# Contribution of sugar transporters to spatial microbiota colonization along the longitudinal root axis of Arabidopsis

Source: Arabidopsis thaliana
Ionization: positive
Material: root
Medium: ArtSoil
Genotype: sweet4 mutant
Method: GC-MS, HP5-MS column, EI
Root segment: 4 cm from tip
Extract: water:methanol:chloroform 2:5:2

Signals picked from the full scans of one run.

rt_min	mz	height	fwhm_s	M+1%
10.70	141.0	1.6e3	2	-
10.72	255.1	9.8e3	2	23
10.72	270.0	1.4e3	2	27
10.77	173.0	4.2e3	2	-
10.77	103.0	6.6e3	2	-
10.77	172.0	3.7e3	2	-
10.77	191.0	3.3e3	2	20
10.77	89.0	2.1e3	2	-
10.77	128.0	1.6e3	2	-
10.77	262.0	1.4e3	2	-
10.77	174.0	1.4e3	2	-
10.78	139.0	2.2e3	2	-
10.78	229.0	1.9e3	2	-
10.78	201.0	1.5e3	2	-
10.79	179.0	4.9e3	2	-
10.79	253.0	2.1e3	2	-
10.79	136.0	1.5e3	2	-
10.79	211.0	5.2e3	1	26
10.82	239.0	1.6e3	1	-
10.82	206.0	4.8e3	2	-
10.82	142.0	5.2e3	2	-
10.82	283.1	3.3e3	1	25
10.82	352.1	1.9e3	1	35
10.83	337.1	2.5e3	2	25
10.83	100.0	2.4e3	2	-
10.83	243.0	2.3e3	1	23
10.86	188.1	3.1e3	2	-
10.87	67.0	1.4e3	4	-
10.87	262.1	4.7e3	2	-
10.87	173.0	3.9e3	2	-
10.87	97.1	2.1e3	2	-
10.87	89.0	1.6e3	2	-
10.88	103.0	6.0e3	2	-
10.88	172.0	2.9e3	2	-
10.89	504.1	6.6e3	2	-
10.89	324.9	3.6e3	2	-
10.89	383.0	2.4e3	2	-
10.89	400.9	2.3e3	2	35
10.89	384.9	1.8e3	2	-
10.89	208.0	1.5e3	5	-
10.89	248.9	1.5e3	2	-
10.89	250.9	1.4e3	2	-
10.89	326.0	1.4e3	2	-
10.89	399.0	7.2e3	2	43
10.89	417.0	5.4e3	2	30
10.89	505.1	4.9e3	2	42
10.90	271.1	1.1e4	1	20
10.90	199.0	1.3e3	2	-
10.91	98.1	2.5e3	2	-
10.91	169.1	1.4e3	3	-
10.91	71.1	1.1e4	3	-
10.91	85.1	9.7e3	3	-
10.91	113.1	3.6e3	3	-
10.91	70.0	3.4e3	3	-
10.91	83.0	1.7e3	4	-
10.92	205.0	2.6e3	2	-
10.92	134.0	8.8e3	2	-
10.92	99.1	5.0e3	3	-
10.92	116.0	4.4e3	2	-
10.92	87.0	1.4e3	4	-
10.93	306.1	1.2e4	2	-
10.93	221.1	1.1e4	2	-
10.93	319.1	1.0e4	2	31
10.93	72.1	9.9e3	2	-
10.93	143.0	9.4e3	2	-
10.93	305.1	7.4e3	2	-
10.93	207.0	5.6e3	4	-
10.93	129.0	5.5e3	2	-
10.93	135.0	4.4e3	2	-
10.93	115.0	3.4e3	2	-
10.93	222.0	3.0e3	2	-
10.93	204.0	3.0e3	2	-
10.93	61.0	2.9e3	2	-
10.93	151.0	2.5e3	2	19
10.93	260.0	2.5e3	2	30
10.93	105.0	2.2e3	2	-
10.93	163.0	2.2e3	2	-
10.93	145.0	2.2e3	2	-
10.93	144.0	2.0e3	2	-
10.93	104.0	1.3e3	3	-
10.93	203.0	4.4e3	2	-
10.93	155.0	2.4e3	3	-
10.93	223.0	1.7e3	4	-
10.93	291.1	1.5e3	2	-
10.93	157.0	1.3e3	4	-
10.93	350.0	1.3e3	2	-
10.94	84.0	2.9e3	5	-
10.97	243.1	3.6e3	1	-
10.97	244.0	1.5e3	2	-
10.99	123.1	3.4e3	3	-
10.99	109.0	2.9e3	1	-
10.99	81.0	2.3e3	2	-
10.99	95.0	1.9e3	2	-
10.99	179.1	1.8e3	2	23
11.00	97.1	6.7e3	3	-
11.00	99.1	5.6e3	3	-
11.00	67.0	2.5e3	4	-
11.00	98.0	1.7e3	3	-
11.01	176.0	1.3e3	4	-
11.02	174.1	1.2e4	2	-
11.02	175.1	3.4e3	2	-
11.02	200.0	1.9e3	2	-
11.02	101.0	6.0e3	2	-
11.02	86.0	2.4e3	4	-
11.02	102.0	1.8e3	2	-
11.03	103.0	8.7e3	2	-
11.03	128.0	5.1e3	2	-
11.03	146.0	3.9e3	2	-
11.03	88.1	3.0e3	2	-
11.03	89.0	2.0e3	2	-
11.03	115.1	9.0e3	2	-
11.03	243.1	8.8e3	2	20
11.03	161.1	7.9e3	2	16
11.03	100.0	7.2e3	2	-
11.03	111.0	4.0e3	2	-
11.03	145.0	2.6e3	2	-
11.03	83.1	2.2e3	4	-
11.03	105.0	1.9e3	2	-
11.03	87.0	1.9e3	2	-
11.03	159.0	1.5e3	2	-
11.03	201.0	1.4e3	2	-
11.03	104.0	1.4e3	2	-
11.03	129.0	2.6e3	2	-
11.03	172.0	1.8e3	2	-
11.04	141.1	2.7e3	2	-
11.04	143.0	2.6e3	1	-
11.04	227.0	1.8e3	3	-
11.04	275.0	1.6e3	2	-
11.06	221.0	3.5e3	2	-
11.06	341.0	1.9e3	2	-
11.07	204.0	1.3e3	4	-
11.11	93.0	2.2e3	2	-
11.11	228.1	1.7e3	2	-
11.11	96.1	7.9e3	2	-
11.11	132.0	6.8e3	2	-
11.11	72.1	6.4e3	2	-
11.11	201.1	5.9e3	2	19
11.11	95.1	5.8e3	2	-
11.11	214.1	5.4e3	2	-
11.11	71.1	5.4e3	2	-
11.11	70.0	5.0e3	2	-
11.11	87.1	4.3e3	2	-
11.11	116.0	4.1e3	2	-
11.11	61.0	3.2e3	2	11
11.11	137.0	2.8e3	2	-
11.11	82.1	2.7e3	2	-
11.11	67.0	2.5e3	2	-
11.11	110.0	2.2e3	3	-
11.11	124.0	1.5e3	2	-
11.11	169.0	1.3e3	2	-
11.11	187.0	1.3e3	2	-
11.11	109.1	1.1e4	2	-
11.11	113.1	8.5e3	2	15
11.11	173.1	6.3e3	2	-
11.11	121.1	5.2e3	2	15
11.11	185.0	3.5e3	2	-
11.11	171.0	3.0e3	2	-
11.11	172.0	3.0e3	2	-
11.11	101.0	2.5e3	3	-
11.11	227.1	2.0e3	2	-
11.11	68.0	1.6e3	2	-
11.11	199.0	1.3e3	2	-
11.12	89.0	2.1e3	2	-
11.12	81.0	2.1e3	2	-
11.12	115.0	3.1e3	2	-
11.12	208.0	2.1e3	2	-
11.13	198.0	1.9e3	2	-
11.13	191.0	5.4e3	2	22
11.15	174.1	4.2e3	2	-
11.15	142.0	1.9e3	2	-
11.16	268.0	1.5e3	2	-
11.16	267.0	3.0e3	2	-
11.16	349.0	2.8e3	2	17
11.16	369.1	2.7e3	2	29
11.17	204.0	1.4e3	2	-
11.17	217.1	3.8e3	2	-
11.17	205.0	1.9e3	2	-
11.17	221.0	2.8e3	2	-
11.18	340.9	1.4e3	2	-
11.19	114.0	3.2e3	2	-
11.22	177.0	1.3e3	3	-
11.23	176.0	5.7e3	2	-
11.23	128.0	3.3e3	3	-
11.23	143.0	2.7e3	3	-
11.23	348.1	2.4e3	2	-
11.24	208.0	1.9e3	2	-
11.24	349.1	2.7e3	2	30
11.24	160.0	2.5e3	2	-
11.24	221.0	2.4e3	2	-
11.24	98.0	1.5e3	4	-
11.24	293.1	1.5e3	2	-
11.25	117.0	1.0e4	3	16
11.25	133.0	9.5e3	3	-
11.25	216.1	6.2e3	2	-
11.25	189.1	4.4e3	2	-
11.25	292.1	4.2e3	2	-
11.25	334.1	3.9e3	2	33
11.25	70.0	3.4e3	3	-
11.25	115.0	3.3e3	3	-
11.25	163.1	3.1e3	2	-
